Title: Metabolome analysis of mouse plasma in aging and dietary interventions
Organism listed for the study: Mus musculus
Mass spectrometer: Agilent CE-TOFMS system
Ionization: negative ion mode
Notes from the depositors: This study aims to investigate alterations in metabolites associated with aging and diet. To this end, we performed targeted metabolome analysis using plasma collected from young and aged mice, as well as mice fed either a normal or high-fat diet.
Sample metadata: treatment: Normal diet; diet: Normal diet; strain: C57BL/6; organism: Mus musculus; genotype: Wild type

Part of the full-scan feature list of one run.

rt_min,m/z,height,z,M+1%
6.55,119.817,1.0e4,-,-
6.55,118.730,1.9e3,-,-
6.56,119.701,1.2e4,-,-
6.56,92.133,8.4e3,-,-
6.56,58.972,4.4e3,-,-
6.56,121.137,2.9e3,-,-
6.56,61.737,1.5e3,-,-
6.57,92.291,2.9e3,-,-
6.58,92.162,7.1e3,-,-
6.59,120.606,3.9e3,-,-
6.59,120.792,3.1e3,-,-
6.60,121.227,2.5e3,-,-
6.60,134.047,2.2e3,-,-
6.61,60.093,1.0e4,-,-
6.61,60.130,9.1e3,-,-
6.61,117.922,1.5e3,-,-
6.62,61.847,1.5e3,-,-
6.63,60.627,3.4e3,-,-
6.63,61.163,2.5e3,-,-
6.63,121.253,2.4e3,-,-
6.63,194.984,1.7e3,-,-
6.65,58.941,4.9e3,-,-
6.65,58.669,4.1e3,-,-
6.65,92.292,2.7e3,-,-
6.65,152.064,2.2e3,-,-
6.66,118.243,2.2e3,-,-
6.67,61.209,2.4e3,-,-
6.67,118.211,2.3e3,-,-
6.68,91.036,1.7e3,-,-
6.69,60.148,7.6e3,-,-
6.69,119.988,6.7e3,-,-
6.69,60.433,4.6e3,-,-
6.70,60.220,6.5e3,-,-
6.72,121.625,1.7e3,-,-
6.75,121.176,2.7e3,-,-
6.75,124.036,2.1e3,-,-
6.76,120.268,6.0e3,-,-
6.78,59.747,1.2e4,-,-
6.78,123.990,2.3e3,-,-
6.78,124.040,2.3e3,-,-
6.79,120.805,3.1e3,-,-
6.80,120.747,3.2e3,-,-
6.81,120.396,5.1e3,-,-
6.82,58.847,4.3e3,-,-
6.82,61.135,2.6e3,-,-
6.82,118.692,1.9e3,-,-
6.82,118.864,1.7e3,-,-
6.83,120.173,8.1e3,-,-
6.83,92.263,3.1e3,-,-
6.85,61.208,2.4e3,-,-
6.85,682.025,1.9e3,-,-
6.87,60.093,1.0e4,-,-
6.87,60.582,3.7e3,-,-
6.88,120.191,8.2e3,-,-
6.88,60.148,7.5e3,-,-
6.88,92.314,2.6e3,-,-
6.89,59.983,1.3e4,-,-
6.89,92.133,8.3e3,-,-
6.89,61.450,2.0e3,-,-
6.89,106.022,1.7e3,-,-
6.89,61.674,1.6e3,-,-
6.90,120.882,2.9e3,-,-
6.90,62.031,2.8e3,-,-
6.91,92.162,4.3e3,-,-
6.92,59.896,8.8e3,-,-
6.92,60.284,5.6e3,-,-
6.92,61.090,3.3e3,-,-
6.92,61.185,2.5e3,-,-
6.92,144.991,1.6e3,-,-
6.94,120.530,4.2e3,-,-
6.94,122.037,2.9e3,-,-
6.95,58.576,3.4e3,-,-
6.96,58.942,4.8e3,-,-
6.96,92.191,3.7e3,-,-
6.97,61.113,2.7e3,-,-
6.98,60.117,8.8e3,-,-
6.99,118.129,2.2e3,-,-
6.99,137.048,2.0e3,-,-
6.99,682.021,1.9e3,-,-
6.99,106.018,1.7e3,-,-
7.01,123.990,2.1e3,-,-
7.01,118.660,1.9e3,-,-
7.01,61.600,1.7e3,-,-
7.02,58.919,4.2e3,-,-
7.04,60.166,7.3e3,-,-
7.04,60.302,5.6e3,-,-
7.05,92.133,8.3e3,-,-
7.05,60.238,6.3e3,-,-
7.05,121.869,1.5e3,-,-
7.06,59.950,7.7e3,-,-
7.06,123.993,2.2e3,-,-
7.06,92.470,1.8e3,-,-
7.07,120.383,5.0e3,-,-
7.07,194.984,1.6e3,-,-
7.07,144.991,1.5e3,-,-
7.08,92.163,4.4e3,-,-
7.08,124.036,2.2e3,-,-
7.08,106.022,2.1e3,-,-
7.09,121.593,1.8e3,-,-
7.09,61.728,1.7e3,-,-
7.10,59.752,1.1e4,-,-
7.10,92.219,3.6e3,-,-
7.11,60.564,4.1e3,-,-
7.14,77.023,1.7e3,-,-
7.14,144.996,1.5e3,-,-
7.15,92.538,1.5e3,-,-
7.16,92.147,8.1e3,-,-
7.16,58.732,4.3e3,-,-
7.16,60.618,3.6e3,-,-
7.17,61.464,1.9e3,-,-
7.17,194.989,1.6e3,-,-
7.18,59.979,1.3e4,-,-
7.18,120.243,6.1e3,-,-
7.18,121.227,2.4e3,-,-
7.18,118.831,1.8e3,-,-
7.18,121.612,1.7e3,-,-
7.18,61.573,1.7e3,-,-
7.18,61.710,1.6e3,-,-
7.20,61.728,1.6e3,-,-
7.21,60.093,1.0e4,-,-
7.21,60.203,6.5e3,-,-
7.21,60.329,5.2e3,-,-
7.21,92.191,3.9e3,-,-
7.21,120.831,2.9e3,-,-
7.21,118.300,2.1e3,-,-
7.22,118.198,2.3e3,-,-
7.22,150.048,1.5e3,-,-
7.24,60.474,4.2e3,-,-
7.24,61.195,2.6e3,-,-
7.24,61.281,2.3e3,-,-
7.25,60.352,5.1e3,-,-
7.25,60.655,3.5e3,-,-
7.25,61.336,2.1e3,-,-
7.27,120.837,2.9e3,-,-
7.27,60.936,2.5e3,-,-
7.28,60.121,9.3e3,-,-
7.28,123.990,1.8e3,-,-
7.29,60.809,3.0e3,-,-
7.30,134.044,2.3e3,-,-
7.30,121.484,1.8e3,-,-
7.31,61.564,1.7e3,-,-
7.32,60.207,6.5e3,-,-
7.32,60.682,3.4e3,-,-
7.32,121.702,1.7e3,-,-
7.34,120.933,2.8e3,-,-
7.37,60.455,4.4e3,-,-
7.37,137.048,1.7e3,-,-
7.38,118.984,1.8e3,-,-
7.39,92.191,3.7e3,-,-
7.39,194.984,1.7e3,-,-
7.40,92.147,8.5e3,-,-
7.40,92.219,3.2e3,-,-
7.40,92.258,2.9e3,-,-
7.42,60.492,4.3e3,-,-
7.42,122.047,3.0e3,-,-
7.42,121.240,2.3e3,-,-
7.42,61.546,1.7e3,-,-
7.42,194.989,1.5e3,-,-
7.44,60.600,3.6e3,-,-
7.44,62.024,2.3e3,-,-
7.44,655.993,1.7e3,-,-
7.45,96.970,1.3e4,-,-
7.45,58.972,4.5e3,-,-
7.45,118.148,2.2e3,-,-
7.45,121.830,1.6e3,-,-
7.47,59.950,7.9e3,-,-
7.47,120.997,2.6e3,-,-
7.47,118.375,2.0e3,-,-
7.48,60.184,6.9e3,-,-
7.48,61.738,1.6e3,-,-
7.49,58.740,4.3e3,-,-
7.49,92.292,2.7e3,-,-
7.49,129.000,1.7e3,-,-
7.50,117.984,1.8e3,-,-
7.51,121.375,2.1e3,-,-
7.51,106.025,1.8e3,-,-
7.53,61.482,1.8e3,-,-
7.55,120.173,8.2e3,-,-
7.55,60.936,2.5e3,-,-
7.57,60.818,2.9e3,-,-
7.58,118.186,2.3e3,-,-
7.59,124.036,2.3e3,-,-
7.59,91.037,2.0e3,-,-
7.60,59.860,9.9e3,-,-
7.60,134.044,2.0e3,-,-
7.61,60.166,7.0e3,-,-
7.61,120.939,2.8e3,-,-
7.63,121.805,1.5e3,-,-
7.64,118.274,2.1e3,-,-
7.64,118.984,2.1e3,-,-
7.64,118.047,1.9e3,-,-
7.65,61.995,4.4e3,-,-
7.66,120.473,4.1e3,-,-
7.66,61.090,3.0e3,-,-
7.66,61.236,2.3e3,-,-
7.66,121.663,1.7e3,-,-
7.67,60.836,2.9e3,-,-
7.67,62.024,2.2e3,-,-
7.68,59.914,8.6e3,-,-
7.68,58.941,4.7e3,-,-
